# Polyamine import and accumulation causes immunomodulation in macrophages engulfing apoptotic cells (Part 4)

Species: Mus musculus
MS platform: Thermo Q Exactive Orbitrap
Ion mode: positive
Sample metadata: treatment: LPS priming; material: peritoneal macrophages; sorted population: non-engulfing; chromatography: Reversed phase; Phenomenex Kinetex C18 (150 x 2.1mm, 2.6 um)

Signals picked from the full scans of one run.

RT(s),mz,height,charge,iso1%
41,208.133,6.4e5,-,-
41,130.050,6.3e5,-,-
41,146.117,6.3e5,-,-
41,436.686,5.2e5,-,-
41,189.073,4.8e5,-,-
41,148.042,3.2e5,-,-
41,236.128,3.1e5,-,-
41,122.097,3.0e5,-,-
41,777.485,2.9e5,-,-
41,157.097,2.8e5,-,-
41,166.097,2.6e5,-,-
41,610.562,2.6e5,-,-
41,158.154,2.4e5,-,-
41,622.541,2.1e5,-,-
41,666.523,1.8e5,-,-
41,79.022,1.7e5,-,-
41,141.066,1.7e5,-,-
41,127.039,1.6e5,-,-
41,620.544,1.6e5,-,-
41,456.719,1.5e6,-,-
41,153.138,1.4e6,-,-
41,318.773,1.3e6,-,-
41,330.752,1.3e6,-,-
41,428.698,1.3e6,-,-
41,396.763,1.2e6,-,-
41,434.737,1.2e6,-,-
41,390.708,1.1e6,-,-
41,492.648,1.0e6,-,-
41,238.862,9.8e5,-,-
41,454.722,9.6e5,-,-
41,458.716,9.5e5,-,-
41,332.749,9.0e5,-,-
41,446.669,8.3e5,-,-
41,328.755,8.0e5,-,-
41,448.666,7.8e5,-,-
41,173.078,7.8e5,-,-
41,400.757,7.8e5,-,-
41,546.612,7.7e5,-,-
41,432.740,7.6e5,-,-
41,274.838,7.2e5,-,-
